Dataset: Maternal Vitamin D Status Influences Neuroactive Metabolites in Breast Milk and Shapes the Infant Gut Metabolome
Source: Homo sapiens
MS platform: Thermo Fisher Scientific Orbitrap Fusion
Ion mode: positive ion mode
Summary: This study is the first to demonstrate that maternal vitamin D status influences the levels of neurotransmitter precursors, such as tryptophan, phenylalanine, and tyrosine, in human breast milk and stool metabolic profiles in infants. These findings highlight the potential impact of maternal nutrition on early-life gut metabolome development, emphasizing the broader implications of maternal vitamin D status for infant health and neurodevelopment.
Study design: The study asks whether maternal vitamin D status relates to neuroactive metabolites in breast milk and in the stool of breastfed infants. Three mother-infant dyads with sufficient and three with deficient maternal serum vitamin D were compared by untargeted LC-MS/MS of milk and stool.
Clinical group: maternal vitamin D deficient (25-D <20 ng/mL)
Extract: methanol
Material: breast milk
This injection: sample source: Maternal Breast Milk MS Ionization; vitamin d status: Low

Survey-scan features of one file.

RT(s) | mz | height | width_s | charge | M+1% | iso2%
57 | 371.301 | 9.3e4 | 7 | 1 | 23 | -
57 | 371.288 | 2.0e4 | 3 | - | - | -
58 | 371.352 | 1.6e4 | 7 | - | - | -
60 | 369.319 | 1.3e4 | 7 | - | - | -
61 | 156.991 | 2.9e4 | 8 | - | - | -
61 | 141.983 | 5.6e4 | 8 | - | - | -
61 | 372.304 | 1.9e4 | 5 | - | - | -
61 | 111.020 | 2.2e4 | 9 | - | - | -
61 | 133.975 | 2.1e4 | 8 | - | - | -
61 | 188.979 | 1.4e4 | 10 | - | - | -
61 | 158.986 | 1.3e4 | 9 | - | - | -
61 | 371.279 | 1.1e4 | 20 | - | - | -
62 | 161.970 | 8.5e4 | 9 | - | - | -
62 | 117.960 | 5.8e4 | 8 | - | - | -
62 | 143.959 | 5.7e4 | 9 | - | - | -
62 | 140.996 | 4.3e4 | 10 | - | - | -
62 | 163.965 | 3.7e4 | 9 | - | - | -
62 | 145.954 | 2.1e4 | 8 | - | - | -
62 | 117.980 | 1.6e4 | 8 | - | - | -
62 | 356.137 | 1.5e4 | 10 | - | - | -
62 | 118.967 | 4.2e4 | 9 | - | - | -
62 | 142.991 | 2.0e4 | 9 | - | - | -
62 | 371.228 | 1.4e4 | 17 | - | - | -
62 | 135.970 | 1.1e4 | 8 | - | - | -
63 | 228.975 | 1.9e4 | 9 | - | - | -
63 | 427.361 | 2.0e4 | 18 | - | - | -
64 | 100.510 | 2.5e4 | 10 | - | - | -
66 | 371.355 | 1.2e4 | 15 | - | - | -
66 | 372.303 | 2.5e4 | 6 | - | - | -
66 | 371.266 | 1.5e4 | 5 | - | - | -
69 | 369.319 | 1.4e4 | 5 | - | - | -
70 | 371.364 | 2.2e4 | 5 | - | - | -
73 | 371.370 | 1.4e4 | 6 | - | - | -
73 | 371.399 | 1.3e4 | 10 | - | - | -
73 | 371.289 | 1.6e4 | 4 | - | - | -
76 | 371.330 | 9.0e4 | 3 | - | - | -
76 | 162.007 | 1.5e4 | 12 | - | - | -
77 | 271.916 | 2.7e4 | 11 | - | - | -
77 | 129.979 | 2.4e4 | 10 | - | - | -
77 | 211.003 | 2.1e4 | 11 | - | - | -
77 | 177.007 | 1.8e4 | 8 | - | - | -
77 | 232.923 | 1.3e4 | 9 | - | - | -
77 | 240.967 | 1.2e4 | 11 | - | - | -
77 | 242.000 | 8.2e4 | 7 | 1 | 25 | 24
77 | 246.161 | 6.0e4 | 9 | 2 | 28 | -
77 | 223.989 | 4.9e4 | 6 | 1 | 21 | 23
77 | 124.041 | 4.7e4 | 8 | - | - | -
77 | 225.648 | 4.5e4 | 8 | 2 | 31 | -
77 | 116.002 | 4.3e4 | 10 | - | - | -
77 | 455.267 | 3.6e4 | 9 | 1 | 27 | -
77 | 255.939 | 3.6e4 | 9 | - | - | -
77 | 257.977 | 2.6e4 | 10 | - | - | -
77 | 172.009 | 1.8e4 | 12 | - | - | -
77 | 248.900 | 1.5e4 | 13 | - | - | -
77 | 147.990 | 1.3e4 | 11 | - | - | -
77 | 114.988 | 1.2e4 | 10 | - | - | -
77 | 161.030 | 1.2e4 | 11 | - | - | -
77 | 219.984 | 1.2e4 | 9 | - | - | -
77 | 220.981 | 1.1e4 | 8 | - | - | -
78 | 146.030 | 7.1e4 | 11 | 1 | 18 | 16
78 | 111.010 | 6.0e4 | 9 | - | - | -
78 | 439.290 | 4.5e4 | 10 | 1 | 36 | 15
78 | 218.984 | 4.1e4 | 8 | - | - | -
78 | 322.186 | 3.9e4 | 9 | - | - | -
78 | 141.051 | 3.6e4 | 10 | - | - | -
78 | 130.965 | 3.4e4 | 9 | - | - | -
78 | 234.961 | 1.5e4 | 10 | - | - | -
78 | 241.964 | 1.4e4 | 9 | - | - | -
78 | 182.110 | 1.3e4 | 10 | - | - | -
78 | 371.300 | 7.1e4 | 8 | - | - | -
78 | 118.035 | 4.2e4 | 11 | - | - | -
78 | 101.025 | 3.9e4 | 10 | - | - | -
78 | 238.173 | 3.9e4 | 9 | 2 | 32 | -
78 | 139.018 | 3.6e4 | 10 | - | - | -
78 | 338.164 | 3.4e4 | 10 | - | - | -
78 | 174.025 | 3.2e4 | 10 | - | - | -
78 | 265.016 | 2.7e4 | 7 | 1 | 24 | 33
78 | 195.025 | 2.4e4 | 12 | - | - | -
78 | 272.942 | 2.0e4 | 9 | - | - | -
78 | 210.061 | 1.9e4 | 9 | - | - | -
78 | 169.046 | 1.7e4 | 11 | - | - | -
78 | 218.948 | 1.4e4 | 8 | - | - | -
79 | 158.012 | 2.1e4 | 11 | - | - | -
79 | 369.924 | 1.2e4 | 8 | - | - | -
80 | 239.967 | 9.8e4 | 10 | - | - | -
80 | 371.296 | 3.7e4 | 8 | - | - | -
80 | 187.987 | 1.9e4 | 12 | - | - | -
80 | 255.944 | 4.5e4 | 10 | - | - | -
80 | 214.918 | 2.5e4 | 10 | - | - | -
81 | 216.951 | 7.2e4 | 10 | - | - | -
81 | 232.928 | 4.4e4 | 10 | - | - | -
81 | 157.170 | 1.4e4 | 14 | - | - | -
81 | 434.301 | 1.2e4 | 22 | - | - | -
81 | 173.079 | 1.2e4 | 12 | - | - | -
82 | 147.113 | 4.2e4 | 16 | - | - | -
82 | 371.287 | 1.7e4 | 16 | - | - | -
83 | 342.139 | 2.5e4 | 17 | - | - | -
83 | 366.961 | 1.2e4 | 11 | - | - | -
83 | 411.278 | 3.7e4 | 11 | - | - | -
83 | 203.223 | 1.8e4 | 8 | - | - | -
83 | 345.168 | 1.4e4 | 11 | - | - | -
83 | 282.901 | 1.3e4 | 6 | - | - | -
84 | 336.843 | 4.1e4 | 7 | - | - | -
84 | 429.240 | 3.3e4 | 11 | - | - | -
84 | 236.905 | 2.9e4 | 7 | - | - | -
84 | 320.870 | 2.6e4 | 8 | - | - | -
84 | 252.882 | 2.3e4 | 7 | - | - | -
84 | 266.927 | 1.5e4 | 5 | - | - | -
84 | 304.896 | 1.3e4 | 8 | - | - | -
84 | 322.864 | 1.2e4 | 7 | - | - | -
84 | 404.831 | 1.2e4 | 7 | - | - | -
84 | 233.079 | 3.1e4 | 12 | - | - | -
84 | 304.892 | 2.5e4 | 7 | - | - | -
84 | 358.835 | 1.8e4 | 7 | - | - | -
84 | 188.896 | 1.3e4 | 8 | - | - | -
84 | 351.099 | 1.2e4 | 13 | - | - | -
85 | 122.925 | 8.2e4 | 8 | - | - | -
85 | 170.092 | 3.7e4 | 15 | - | - | -
85 | 320.866 | 3.1e4 | 6 | - | - | -
85 | 288.918 | 1.3e4 | 10 | - | - | -
85 | 124.923 | 1.3e4 | 7 | - | - | -
85 | 399.144 | 1.2e4 | 18 | - | - | -
85 | 201.089 | 2.1e4 | 12 | - | - | -
85 | 297.146 | 1.7e4 | 11 | - | - | -
85 | 189.052 | 1.6e4 | 13 | - | - | -
85 | 242.925 | 1.4e4 | 6 | - | - | -
85 | 472.816 | 1.2e4 | 7 | - | - | -
86 | 411.269 | 1.0e5 | 11 | 1 | 27 | -
86 | 274.873 | 7.3e4 | 7 | - | - | -
86 | 276.871 | 1.6e4 | 8 | - | - | -
86 | 204.870 | 1.5e4 | 7 | - | - | -
86 | 510.783 | 1.4e4 | 7 | - | - | -
86 | 190.912 | 3.1e4 | 8 | - | - | -
86 | 110.071 | 1.3e4 | 17 | - | - | -
87 | 290.847 | 6.9e4 | 7 | - | - | -
87 | 206.886 | 3.9e4 | 7 | - | - | -
87 | 258.899 | 3.8e4 | 7 | - | - | -
87 | 292.845 | 2.0e4 | 7 | - | - | -
87 | 426.821 | 1.8e4 | 7 | - | - | -
87 | 465.333 | 1.7e4 | 13 | - | - | -
87 | 342.861 | 1.6e4 | 7 | - | - | -
87 | 442.795 | 1.5e4 | 7 | - | - | -
88 | 369.319 | 1.5e4 | 4 | - | - | -
88 | 371.228 | 1.4e4 | 38 | - | - | -
88 | 410.848 | 1.1e4 | 6 | - | - | -
88 | 152.022 | 1.9e4 | 9 | - | - | -
89 | 200.068 | 6.8e4 | 8 | - | - | -
89 | 105.110 | 2.2e4 | 10 | - | - | -
89 | 298.097 | 2.4e4 | 16 | - | - | -
89 | 184.094 | 1.6e4 | 8 | - | - | -
89 | 371.399 | 1.2e4 | 5 | - | - | -
91 | 175.071 | 1.3e4 | 14 | - | - | -
91 | 372.304 | 1.6e4 | 7 | - | - | -
92 | 298.052 | 2.8e4 | 10 | - | - | -
92 | 146.118 | 1.9e4 | 10 | - | - | -
92 | 372.301 | 1.4e4 | 8 | - | - | -
92 | 371.366 | 2.1e4 | 20 | - | - | -
93 | 217.107 | 2.1e4 | 14 | - | - | -
94 | 279.988 | 1.7e4 | 3 | - | - | -
94 | 249.046 | 1.6e4 | 4 | - | - | -
94 | 372.100 | 1.3e4 | 58 | - | - | -
94 | 449.066 | 1.1e4 | 2 | - | - | -
95 | 203.053 | 2.2e4 | 5 | - | - | -
95 | 519.662 | 1.9e4 | 4 | - | - | -
95 | 527.648 | 1.5e4 | 5 | - | - | -
95 | 487.038 | 1.4e4 | 4 | - | - | -
95 | 411.098 | 5.2e4 | 5 | - | - | -
95 | 427.076 | 3.7e4 | 5 | - | - | -
95 | 280.995 | 2.3e4 | 5 | - | - | -
95 | 511.674 | 2.0e4 | 4 | 2 | 67 | -
95 | 274.583 | 1.8e4 | 4 | - | - | -
95 | 290.057 | 1.8e4 | 6 | - | - | -
96 | 203.563 | 9.9e4 | 5 | 2 | 16 | -
96 | 174.045 | 7.3e4 | 5 | - | - | -
96 | 182.034 | 6.3e4 | 5 | - | - | -
96 | 281.071 | 5.6e4 | 5 | 2 | 20 | -
96 | 273.082 | 5.1e4 | 4 | - | - | -
96 | 192.055 | 4.1e4 | 5 | - | - | -
96 | 534.157 | 3.1e4 | 7 | - | - | -
96 | 371.297 | 2.6e4 | 3 | - | - | -
96 | 204.562 | 1.9e4 | 6 | - | - | -
96 | 194.558 | 1.7e4 | 5 | - | - | -
96 | 280.051 | 1.4e4 | 3 | - | - | -
96 | 290.558 | 1.4e4 | 6 | - | - | -
96 | 576.097 | 1.3e4 | 4 | - | - | -
97 | 442.040 | 8.5e4 | 8 | - | - | -
97 | 183.050 | 8.1e4 | 6 | - | - | -
97 | 206.055 | 4.0e4 | 7 | - | - | -
97 | 106.050 | 3.9e4 | 9 | - | - | -
97 | 583.146 | 3.1e4 | 6 | - | - | -
97 | 396.035 | 2.9e4 | 7 | - | - | -
97 | 379.063 | 2.2e4 | 8 | - | - | -
97 | 371.344 | 1.6e4 | 7 | - | - | -
97 | 258.006 | 1.6e4 | 8 | - | - | -
97 | 282.572 | 1.3e4 | 5 | - | - | -
97 | 184.049 | 1.3e4 | 4 | - | - | -
97 | 364.094 | 1.1e4 | 2 | - | - | -
97 | 220.539 | 6.7e4 | 6 | 2 | 15 | -
97 | 190.020 | 3.6e4 | 10 | - | - | -
97 | 289.057 | 3.5e4 | 6 | - | - | -
97 | 219.538 | 2.8e4 | 7 | - | - | -
97 | 199.025 | 2.6e4 | 7 | - | - | -
97 | 198.969 | 1.4e4 | 5 | - | - | -
98 | 210.533 | 8.4e4 | 7 | 2 | 14 | -
98 | 120.066 | 5.6e4 | 9 | - | - | -
98 | 296.066 | 5.4e4 | 7 | - | - | -
98 | 460.363 | 2.9e4 | 11 | - | - | -
98 | 200.025 | 2.0e4 | 6 | - | - | -
98 | 372.582 | 1.9e4 | 7 | - | - | -
98 | 367.082 | 1.6e4 | 8 | - | - | -
98 | 622.207 | 1.6e4 | 5 | - | - | -
98 | 484.142 | 3.4e4 | 8 | - | - | -
98 | 221.536 | 2.6e4 | 8 | - | - | -
98 | 280.092 | 2.2e4 | 6 | - | - | -
98 | 355.111 | 2.1e4 | 5 | - | - | -
98 | 450.127 | 1.7e4 | 9 | - | - | -
98 | 543.640 | 1.5e4 | 18 | - | - | -
98 | 540.143 | 1.5e4 | 8 | 2 | 68 | -
98 | 638.181 | 1.3e4 | 5 | - | - | -
99 | 371.342 | 1.6e4 | 14 | - | - | -
99 | 371.301 | 7.5e4 | 5 | - | - | -
99 | 102.055 | 5.1e4 | 13 | - | - | -
99 | 246.108 | 2.7e4 | 12 | - | - | -
99 | 343.106 | 1.7e4 | 8 | - | - | -
99 | 564.145 | 1.4e4 | 6 | - | - | -
99 | 373.080 | 1.3e4 | 16 | - | - | -
100 | 468.138 | 6.4e4 | 10 | 1 | 16 | -
100 | 216.063 | 6.2e4 | 11 | - | - | -
100 | 558.178 | 4.0e4 | 7 | - | - | -
100 | 160.133 | 2.8e4 | 9 | - | - | -
100 | 159.076 | 2.2e4 | 10 | - | - | -
100 | 441.176 | 1.6e4 | 9 | - | - | -
100 | 126.022 | 4.6e4 | 11 | - | - | -
100 | 476.160 | 4.0e4 | 19 | - | - | -
100 | 176.103 | 3.5e4 | 8 | - | - | -
100 | 367.139 | 3.3e4 | 6 | - | - | -
100 | 518.368 | 3.0e4 | 11 | 1 | 43 | -
100 | 430.155 | 2.1e4 | 20 | - | - | -
100 | 456.182 | 2.1e4 | 6 | - | - | -
100 | 404.176 | 1.7e4 | 14 | - | - | -
100 | 518.219 | 1.3e4 | 10 | - | - | -
100 | 371.263 | 1.2e4 | 6 | - | - | -
101 | 488.160 | 1.2e4 | 7 | - | - | -
101 | 189.039 | 1.4e4 | 17 | - | - | -
102 | 328.120 | 3.0e4 | 25 | - | - | -
102 | 258.117 | 2.9e4 | 9 | - | - | -
102 | 527.192 | 2.8e4 | 12 | - | - | -
102 | 163.065 | 2.8e4 | 10 | - | - | -
102 | 343.101 | 2.2e4 | 9 | - | - | -
102 | 371.289 | 1.7e4 | 7 | - | - | -
102 | 325.094 | 1.6e4 | 5 | - | - | -
102 | 163.066 | 1.4e4 | 10 | - | - | -
103 | 185.070 | 3.6e4 | 11 | - | - | -
103 | 474.192 | 2.7e4 | 11 | - | - | -
103 | 369.319 | 1.5e4 | 6 | - | - | -
103 | 325.091 | 1.4e4 | 11 | - | - | -
103 | 323.476 | 1.3e4 | 5 | - | - | -
103 | 326.761 | 1.3e4 | 5 | - | - | -
103 | 341.349 | 1.1e4 | 5 | - | - | -
103 | 356.119 | 1.8e4 | 18 | - | - | -
104 | 264.119 | 6.1e4 | 15 | - | - | -
104 | 163.056 | 2.4e4 | 6 | - | - | -
104 | 474.181 | 1.7e4 | 15 | - | - | -
104 | 184.091 | 1.3e4 | 10 | - | - | -
104 | 184.068 | 5.1e4 | 9 | - | - | -
104 | 184.069 | 4.8e4 | 8 | - | - | -
104 | 446.186 | 3.0e4 | 11 | - | - | -
104 | 125.000 | 2.2e4 | 12 | - | - | -
104 | 259.107 | 2.1e4 | 12 | - | - | -
104 | 647.202 | 1.7e4 | 17 | - | - | -
104 | 325.154 | 1.6e4 | 12 | - | - | -
104 | 343.168 | 1.5e4 | 10 | - | - | -
104 | 184.055 | 1.1e4 | 9 | - | - | -
105 | 371.329 | 9.9e4 | 20 | - | - | -
105 | 325.124 | 9.0e4 | 24 | - | - | -
105 | 171.309 | 7.8e4 | 17 | - | - | -
105 | 374.129 | 6.5e4 | 19 | 1 | 16 | -
105 | 171.311 | 6.4e4 | 17 | - | - | -
105 | 487.165 | 6.4e4 | 18 | - | - | -
105 | 184.078 | 6.0e4 | 11 | 1 | 13 | 16
105 | 244.093 | 3.4e4 | 10 | - | - | -
105 | 323.097 | 3.0e4 | 19 | - | - | -
105 | 369.103 | 2.2e4 | 21 | - | - | -
105 | 428.176 | 1.8e4 | 15 | - | - | -
105 | 417.171 | 1.6e4 | 17 | - | - | -
105 | 382.134 | 1.4e4 | 16 | - | - | -
105 | 401.176 | 1.1e4 | 11 | - | - | -
106 | 586.208 | 2.9e4 | 10 | - | - | -
106 | 112.051 | 2.0e4 | 10 | - | - | -
106 | 427.192 | 1.7e4 | 14 | - | - | -
106 | 173.546 | 1.2e4 | 10 | - | - | -
106 | 426.160 | 1.3e4 | 15 | - | - | -
107 | 343.141 | 3.9e4 | 5 | - | - | -
107 | 416.212 | 3.4e4 | 20 | - | - | -
107 | 247.092 | 2.1e4 | 8 | - | - | -
107 | 258.120 | 2.0e4 | 9 | - | - | -
107 | 173.545 | 1.5e4 | 31 | - | - | -
107 | 275.076 | 1.4e4 | 13 | - | - | -
107 | 145.046 | 1.1e4 | 8 | - | - | -
107 | 384.150 | 7.2e4 | 22 | - | - | -
107 | 458.186 | 4.3e4 | 10 | - | - | -
107 | 390.186 | 2.7e4 | 18 | - | - | -
107 | 184.081 | 1.5e4 | 9 | - | - | -
108 | 241.071 | 4.9e4 | 23 | - | - | -
108 | 411.161 | 2.2e4 | 19 | - | - | -
108 | 103.039 | 4.1e4 | 27 | - | - | -
108 | 113.023 | 2.1e4 | 21 | - | - | -
108 | 258.098 | 1.6e4 | 9 | - | - | -
109 | 109.028 | 7.6e4 | 25 | - | - | -
109 | 115.039 | 4.5e4 | 30 | - | - | -
109 | 147.054 | 2.1e4 | 22 | - | - | -
109 | 474.218 | 1.2e4 | 16 | - | - | -
109 | 339.092 | 1.1e4 | 16 | - | - | -
110 | 361.153 | 6.1e4 | 36 | 1 | 22 | -
110 | 184.069 | 3.4e4 | 4 | - | - | -
110 | 346.131 | 3.3e4 | 26 | - | - | -
110 | 343.078 | 1.5e4 | 7 | - | - | -
110 | 358.134 | 1.4e4 | 19 | - | - | -
111 | 207.050 | 2.2e4 | 19 | - | - | -
111 | 287.076 | 1.8e4 | 18 | - | - | -
111 | 404.159 | 1.7e4 | 14 | - | - | -
111 | 253.071 | 1.3e4 | 25 | - | - | -
111 | 325.102 | 5.5e4 | 5 | - | - | -
111 | 186.078 | 2.5e4 | 5 | - | - | -
111 | 305.087 | 2.3e4 | 19 | - | - | -
111 | 387.169 | 2.2e4 | 20 | - | - | -
111 | 117.055 | 2.0e4 | 27 | - | - | -
111 | 133.050 | 1.5e4 | 26 | - | - | -
111 | 371.279 | 1.2e4 | 8 | - | - | -
112 | 341.108 | 3.0e4 | 19 | - | - | -
112 | 163.056 | 2.3e4 | 12 | - | - | -
112 | 488.169 | 1.5e4 | 15 | - | - | -
112 | 637.237 | 1.4e4 | 12 | - | - | -
112 | 139.050 | 1.3e4 | 12 | - | - | -
112 | 369.319 | 1.1e4 | 10 | - | - | -
113 | 179.055 | 1.8e4 | 19 | - | - | -
113 | 168.066 | 1.4e4 | 18 | - | - | -
114 | 635.238 | 9.1e4 | 23 | - | - | -
114 | 387.113 | 2.2e4 | 19 | - | - | -
114 | 161.045 | 2.1e4 | 15 | - | - | -
114 | 376.145 | 1.9e4 | 14 | - | - | -
114 | 207.102 | 1.2e4 | 3 | - | - | -
114 | 163.064 | 3.3e4 | 16 | - | - | -
114 | 371.264 | 1.6e4 | 13 | - | - | -
114 | 385.153 | 1.2e4 | 21 | - | - | -
114 | 343.097 | 1.2e4 | 8 | - | - | -
114 | 171.014 | 1.1e4 | 13 | - | - | -
115 | 184.079 | 2.2e4 | 18 | - | - | -
115 | 204.087 | 7.7e4 | 17 | - | - | -
115 | 617.228 | 2.0e4 | 21 | - | - | -
115 | 318.078 | 1.6e4 | 17 | - | - | -
115 | 578.228 | 1.4e4 | 8 | - | - | -
115 | 325.154 | 1.1e4 | 11 | - | - | -
116 | 636.233 | 4.3e4 | 12 | - | - | -
116 | 222.097 | 3.1e4 | 13 | - | - | -
116 | 199.060 | 1.8e4 | 14 | - | - | -
117 | 534.239 | 6.4e4 | 13 | 1 | 27 | -
117 | 507.211 | 2.9e4 | 31 | - | - | -
117 | 522.202 | 2.8e4 | 10 | - | - | -
117 | 371.365 | 1.6e4 | 10 | - | - | -
117 | 371.328 | 5.9e4 | 9 | - | - | -
117 | 549.213 | 1.1e4 | 6 | - | - | -
118 | 371.300 | 7.5e4 | 9 | 1 | 20 | -
118 | 291.107 | 6.8e4 | 13 | - | - | -
118 | 274.100 | 1.5e4 | 13 | - | - | -
118 | 371.346 | 1.2e4 | 4 | - | - | -
118 | 343.139 | 2.8e4 | 10 | - | - | -
118 | 435.149 | 1.4e4 | 12 | - | - | -
118 | 564.213 | 1.2e4 | 15 | - | - | -
118 | 398.165 | 1.1e4 | 13 | - | - | -
119 | 327.128 | 9.3e4 | 11 | - | - | -
119 | 163.056 | 2.0e4 | 9 | - | - | -
119 | 237.076 | 1.1e4 | 8 | - | - | -
119 | 167.143 | 1.2e4 | 12 | - | - | -
119 | 214.107 | 1.2e4 | 18 | - | - | -
119 | 366.139 | 4.6e4 | 16 | 1 | 18 | -
119 | 255.086 | 4.5e4 | 13 | - | - | -
119 | 610.727 | 4.1e4 | 6 | - | - | -
119 | 217.071 | 3.6e4 | 14 | - | - | -
119 | 152.057 | 1.6e4 | 7 | - | - | -
119 | 529.199 | 1.4e4 | 7 | - | - | -
120 | 335.064 | 5.5e4 | 9 | - | - | -
120 | 606.259 | 2.7e4 | 6 | - | - | -
120 | 282.120 | 2.1e4 | 8 | - | - | -
120 | 186.112 | 1.9e4 | 8 | - | - | -
120 | 104.071 | 1.4e4 | 36 | - | - | -
120 | 269.211 | 1.3e4 | 18 | - | - | -
120 | 202.180 | 4.5e4 | 7 | - | - | -
120 | 431.195 | 1.4e4 | 15 | - | - | -
120 | 257.100 | 1.2e4 | 13 | - | - | -
120 | 140.071 | 1.2e4 | 17 | - | - | -
121 | 537.197 | 3.5e4 | 8 | 2 | 53 | -
121 | 269.284 | 1.3e4 | 111 | - | - | -
121 | 328.132 | 1.3e4 | 9 | - | - | -
121 | 610.225 | 5.7e4 | 9 | 1 | 22 | -
121 | 488.394 | 1.9e4 | 5 | - | - | -
121 | 456.171 | 1.7e4 | 7 | - | - | -
121 | 446.120 | 1.3e4 | 13 | - | - | -
121 | 123.055 | 1.2e4 | 31 | - | - | -
122 | 430.191 | 7.6e4 | 13 | - | - | -
